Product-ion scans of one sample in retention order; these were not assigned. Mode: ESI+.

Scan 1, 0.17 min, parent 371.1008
111.8746 5
128.0360 5
128.0430 6
128.0563 9
128.0692 4
128.0822 12
128.0974 8
128.1135 6
128.1244 10
128.1463 9
143.0180 13
168.2078 6
173.0517 15
199.7757 8
209.0596 4
216.1747 4
262.8243 12
279.2472 4
283.7910 4
316.2974 7
316.3470 7
332.3727 4
343.2788 12
348.9298 6
353.1633 22
355.0692 100

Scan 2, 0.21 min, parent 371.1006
91.8591 6
97.0530 5
110.9566 5
128.0540 15
128.0847 6
128.0952 15
128.1096 6
128.1172 8
128.1288 10
128.1405 6
128.1480 6
128.1619 6
128.1689 7
143.0141 12
146.8651 5
173.0470 14
191.2476 5
199.7764 8
262.8223 13
316.1527 7
316.3036 6
316.3664 6
316.6611 6
341.3673 10
341.4143 6
343.2759 13
353.1569 21
355.0688 100

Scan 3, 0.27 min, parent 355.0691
91.8728 8
128.0466 11
128.0600 8
128.0723 9
128.0877 15
128.1198 10
128.1283 11
128.1526 6
128.1643 9
132.9084 6
143.0296 12
156.9756 9
168.2014 8
191.8253 6
199.7769 9
262.8160 14
266.9984 36
268.9777 13
285.0086 100
307.6724 8
307.6975 6
316.2038 6
316.3672 10
341.3642 8
341.4167 9
343.2678 16
347.0990 6
348.9265 11
353.1884 9

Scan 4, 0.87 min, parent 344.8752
186.9227 1
190.9874 4
214.0560 16
214.9172 100
215.0626 1
230.0305 2
232.9277 12
276.0262 8
277.0298 1
344.8751 5

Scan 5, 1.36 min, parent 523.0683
136.0350 2
143.0219 3
146.1680 2
153.1662 2
156.9559 2
165.0535 4
182.0809 32
198.9494 2
243.1811 2
262.8031 4
300.8651 2
301.0707 2
316.2796 3
341.3035 3
343.2513 4
348.9184 3
353.1729 2
363.1537 11
443.1109 100
467.2023 9
474.9086 3
492.7738 2

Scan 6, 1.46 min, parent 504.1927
128.0167 5
128.0294 8
128.0436 9
128.0678 15
128.0948 9
128.1107 7
128.1201 8
128.1682 8
143.0263 12
168.1975 8
191.2271 8
199.7729 7
246.7520 5
262.8088 11
316.1221 5
316.3135 7
341.2983 6
341.3520 11
341.4081 39
343.2622 12
348.9192 8
352.8915 5
366.9744 5
371.1185 11
389.1293 100
467.2169 29
474.9079 12
486.1803 10

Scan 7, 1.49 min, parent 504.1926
128.0375 9
128.0673 8
128.0776 15
128.0923 5
128.0999 7
128.1095 12
128.1214 5
128.1409 7
143.0187 17
156.9646 7
170.9632 6
173.0524 6
191.2403 10
199.7735 7
211.1445 5
262.8026 14
279.7414 6
299.0623 9
316.2534 5
316.3357 7
341.0718 5
341.2938 8
341.4004 39
343.2515 13
348.9016 10
353.1690 6
371.1198 10
389.1298 100
401.9594 5
405.7000 6
447.0908 5
449.8302 4
467.1981 25
474.8920 9
486.1855 8

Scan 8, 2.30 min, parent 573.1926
156.9618 4
173.0491 4
191.2175 5
191.2382 6
194.2263 3
196.9861 4
199.7766 6
230.8811 3
238.2806 5
251.1388 6
262.8069 9
279.1272 5
316.1019 5
316.1386 4
316.3050 6
341.3046 6
341.4115 30
343.2591 9
348.9150 4
397.1600 100
467.2070 22
467.3536 4
474.9091 5
484.9469 4

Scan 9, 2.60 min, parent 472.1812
121.0769 2
128.0538 6
128.0774 5
128.0865 2
128.0936 3
128.1092 3
128.1178 4
128.1272 5
128.1501 5
128.1614 5
143.0308 7
168.1921 5
199.7710 5
219.8845 3
229.1904 2
262.7996 7
296.1486 100
307.6723 6
316.1872 3
341.2997 3
341.3666 5
341.4092 22
343.2480 8
348.9251 4
353.2007 4
361.9190 2
367.9764 3
467.1961 14

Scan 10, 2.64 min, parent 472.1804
128.0580 4
128.0778 4
128.1021 4
128.1157 4
128.1343 4
128.1610 4
143.0192 3
156.9641 2
167.8103 2
168.1919 2
170.9731 3
188.2403 2
191.2086 2
192.8618 2
199.7717 2
237.0768 3
262.8014 5
296.1485 100
302.8675 2
316.3060 2
341.3029 3
341.4119 15
343.2499 5
383.8430 2
467.1998 11

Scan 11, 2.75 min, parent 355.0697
91.0516 5
91.8801 6
92.0051 5
128.0229 10
128.0356 10
128.0447 8
128.0551 11
128.0625 11
128.0874 7
128.1057 14
128.1252 6
128.1591 11
143.0166 10
156.9662 5
165.9454 4
191.2321 7
199.7666 9
262.7950 12
266.9980 39
268.9784 12
281.0898 5
283.8794 6
285.0092 100
314.6696 5
316.1041 6
316.1458 5
316.1902 5
316.2096 5
316.2758 8
341.3241 7
343.2404 11
348.9056 8
353.1544 8

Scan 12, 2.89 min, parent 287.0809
68.8870 11
68.8920 10
68.8999 12
68.9046 6
68.9078 8
68.9162 4
68.9194 3
68.9247 7
68.9329 4
68.9392 6
68.9445 7
68.9494 5
68.9550 5
68.9617 4
68.9657 6
68.9723 4
68.9786 3
68.9825 4
94.9942 3
120.1262 3
128.0166 3
128.0472 5
128.0583 3
128.0850 6
128.1170 7
128.1472 5
143.0158 6
156.9601 3
177.0670 100
199.7755 4
220.2420 3
237.9647 3
238.0764 3
262.7986 4
273.1585 3
283.7802 3

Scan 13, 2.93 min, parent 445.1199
128.0146 7
128.0351 5
128.0430 7
128.0551 9
128.0765 12
128.1080 6
128.1292 11
128.1391 9
128.1724 9
143.0164 11
150.1959 6
153.9338 5
168.1970 7
199.7738 9
262.8077 13
265.0521 5
279.8793 6
316.1753 7
316.3359 9
341.0134 10
341.2763 7
341.3879 49
343.2609 12
359.0260 10
387.3116 6
429.0881 100

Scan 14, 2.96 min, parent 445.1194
128.0303 7
128.0404 8
128.0548 10
128.0643 5
128.0828 11
128.1334 11
143.0249 11
173.1990 6
179.1828 5
191.2430 6
199.7690 5
238.2039 4
238.2296 6
260.0551 4
262.8008 11
316.3419 5
341.0182 8
341.3936 38
343.2500 9
359.0295 11
429.0880 100

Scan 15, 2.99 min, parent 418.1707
113.9470 5
124.0788 6
128.0434 10
128.0573 9
128.0668 8
128.0840 18
128.1266 8
128.1366 13
128.1519 14
143.0276 11
156.9733 8
199.7661 14
225.0972 8
229.1591 5
253.0919 8
262.8016 15
279.1633 6
284.0919 8
307.6694 13
316.2495 9
316.3532 10
341.2980 7
341.4244 48
343.2518 16
348.9158 8
353.1983 9
400.1611 100

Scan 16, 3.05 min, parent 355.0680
91.8580 5
94.9544 4
128.0059 6
128.0426 7
128.0580 8
128.0744 7
128.0847 7
128.0982 5
128.1043 6
128.1143 9
128.1336 8
128.1593 10
142.8734 4
143.0204 10
169.1337 9
173.0529 6
182.8030 4
191.1919 6
197.0666 34
199.7711 9
262.8012 9
262.8593 6
266.9985 34
268.9763 18
279.1625 5
283.1829 5
285.0089 100
291.0715 8
316.1775 6
316.2993 8
337.0792 7
339.0394 9
341.3078 9
341.4174 37
343.2487 14
348.9170 6

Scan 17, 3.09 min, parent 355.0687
90.0761 4
91.9277 4
94.9592 4
127.9950 6
128.0072 6
128.0317 5
128.0420 11
128.0650 10
128.0824 7
128.0979 6
128.1060 10
128.1274 8
128.1539 10
137.9643 4
143.0276 14
156.9734 6
157.0142 5
169.1333 11
178.0673 4
191.2454 12
197.0659 7
199.7706 9
262.8006 11
266.9990 32
268.9775 14
281.2888 5
284.2273 4
285.0090 100
307.6695 7
316.2803 8
330.3934 4
339.0329 5
341.4104 37
343.2482 10
346.4289 6
348.9197 6

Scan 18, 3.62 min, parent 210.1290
68.8803 2
68.8887 2
68.9136 2
68.9430 1
128.0744 1
128.1294 1
151.0863 1
191.0888 27
192.0951 100
193.1013 46

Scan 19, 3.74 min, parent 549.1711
143.0316 16
146.0528 6
156.9791 10
165.9095 6
173.0703 7
179.0161 7
188.0705 61
199.7760 12
205.0968 100
242.1415 6
262.8019 12
307.6757 14
334.0372 6
341.2904 9
341.4028 51
343.2515 15
348.9474 9
467.2019 33
473.8652 6
474.9536 9

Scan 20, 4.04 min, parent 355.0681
128.0098 13
128.0203 8
128.0302 8
128.0501 15
128.0709 9
128.0834 11
128.1024 8
143.0410 10
173.0704 8
173.0864 9
179.0340 21
191.2023 15
191.2239 19
199.7802 11
262.7943 14
266.9984 44
268.9780 17
285.0096 100
316.0793 9
316.2058 8
341.3073 9
341.4120 35
343.2460 14
348.9328 9
353.1468 10
353.2070 13

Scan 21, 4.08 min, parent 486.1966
127.9541 3
127.9624 2
127.9964 7
128.0034 5
128.0376 6
128.0508 4
128.0586 4
128.0745 4
128.0935 3
128.1532 3
143.0226 6
173.0569 9
173.1525 3
191.1803 4
191.1983 7
191.2200 3
191.2400 6
199.7765 6
235.9784 3
251.0928 5
262.8107 8
310.1642 100
316.1693 6
316.3607 3
341.2300 3
341.2974 4
343.2629 6
352.9583 3
353.1791 11
432.2763 2
437.3648 3
447.8243 3
448.0364 3
467.2197 14
474.9516 5
480.7122 18

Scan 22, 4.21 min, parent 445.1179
127.9558 6
127.9973 10
128.0072 10
128.0213 6
128.0289 8
128.0406 7
128.0524 11
128.0944 9
128.1108 13
128.1214 5
143.0355 13
156.9812 7
171.9265 5
191.1974 14
191.2196 7
191.2404 8
191.7684 14
199.7786 6
262.8228 12
269.1273 22
282.0859 5
288.3597 5
291.9794 7
307.6836 9
316.1652 9
316.2900 7
336.7458 5
341.0135 11
341.3403 7
341.4061 9
343.2784 9
347.1487 5
348.9213 8
353.2061 8
359.0263 8
429.0878 100

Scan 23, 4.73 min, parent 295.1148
70.9213 12
76.9089 9
80.9593 6
94.0041 7
118.8816 5
128.0082 9
128.0179 8
128.0314 6
128.0498 12
128.0629 6
128.1023 16
128.1188 7
128.1511 10
143.0115 14
150.0771 100
153.9137 6
170.9657 6
173.0432 16
191.2084 8
191.2266 11
191.2459 14
199.7769 12
211.0777 5
262.8092 17
285.7402 6

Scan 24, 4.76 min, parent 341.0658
81.0294 2
91.8601 3
114.0367 20
122.8406 2
127.9881 2
128.0338 3
128.0463 6
128.0612 3
128.0680 4
128.0802 3
128.0904 4
128.1017 3
128.1315 5
128.1489 4
136.0785 7
142.8482 2
143.0202 6
144.9714 3
170.9652 2
178.0350 100
191.1975 2
191.2334 2
199.7769 4
199.8275 3
212.0226 37
221.1364 2
262.8119 7
277.0653 4
282.1046 3
316.2652 4
323.0574 4

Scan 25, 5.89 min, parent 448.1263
128.0099 4
128.0278 5
128.0525 7
128.0673 4
128.0709 4
128.0816 4
128.1036 4
128.1190 7
128.1357 3
128.1393 3
143.0291 6
191.2323 7
191.2473 5
197.0810 10
199.7742 4
243.8833 3
262.8000 7
265.0659 3
278.7164 3
278.7722 2
284.1702 3
293.1389 4
307.6756 4
316.1862 3
316.3399 3
327.1955 9
343.2456 7
368.1701 100
430.2072 4
430.7317 3
431.1875 7

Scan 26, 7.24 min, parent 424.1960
127.9788 3
127.9944 3
128.0206 4
128.0625 2
128.0721 4
128.1000 2
128.1177 3
128.1279 2
128.1488 3
128.1600 2
128.1727 2
143.0279 5
153.1262 6
156.9736 2
191.1958 4
191.2118 2
191.2283 5
199.7813 3
213.1479 3
226.2549 2
228.1433 2
231.1408 100
238.0410 2
248.1672 91
252.2025 2
262.8118 4
307.6668 3
316.1244 2
316.1995 2
316.3181 2
341.3448 3
343.2608 4
347.7164 2
348.9047 3
353.1861 3
407.1703 10

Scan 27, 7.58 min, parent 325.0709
75.9889 3
76.9174 5
91.8728 6
91.8982 4
91.9252 4
103.0568 9
122.0267 22
128.0605 5
128.1055 10
128.1492 9
142.9431 4
143.0273 10
146.0264 6
155.0033 5
156.9740 6
164.0372 77
191.7759 4
196.0278 100
199.7819 6
262.8097 10
307.0081 10
307.6657 6
316.2850 6
316.7818 5

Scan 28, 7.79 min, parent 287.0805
68.8821 10
68.8904 13
68.8951 11
68.8995 5
68.9099 10
68.9134 5
68.9169 5
68.9221 6
68.9277 6
68.9309 6
68.9337 3
68.9397 6
68.9474 7
68.9513 4
68.9637 6
68.9677 5
68.9796 5
68.9843 5
68.9975 3
70.9214 5
91.8779 3
128.0536 4
128.0715 4
128.0788 6
128.0952 8
128.1348 6
128.1440 3
128.1536 3
128.1572 4
143.0308 6
156.9771 5
168.1969 4
177.0670 100
199.7822 4
241.9491 3
262.8085 5

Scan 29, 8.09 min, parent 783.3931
262.8157 14
307.6665 9
316.2515 6
316.2863 7
332.2228 5
341.3853 9
343.2707 13
348.9212 8
385.4418 6
403.0024 6
403.1803 100
421.1898 17
467.2279 28
474.9202 11
561.2034 15
572.1081 26
573.7958 6
579.2148 15
607.3521 43
613.7387 6
620.0630 6
620.6098 8
664.7238 7
672.8062 27
683.8769 9

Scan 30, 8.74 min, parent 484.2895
128.1039 5
128.1213 9
128.1326 14
128.1481 7
128.1728 10
134.0511 4
143.0232 14
173.0584 14
199.7792 7
234.0317 5
255.2102 74
262.8103 11
273.2209 92
291.2310 68
341.3702 9
343.2580 11
353.1786 20
431.2420 100
449.2530 13
467.2176 23
474.9998 9
480.7137 29

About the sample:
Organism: Homo sapiens
Mass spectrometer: LTQ Orbitrap
Material: urine
Time: 120 min
Treatment: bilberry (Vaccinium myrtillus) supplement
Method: positive ionization, DDA, LTQ Orbitrap
Dataset: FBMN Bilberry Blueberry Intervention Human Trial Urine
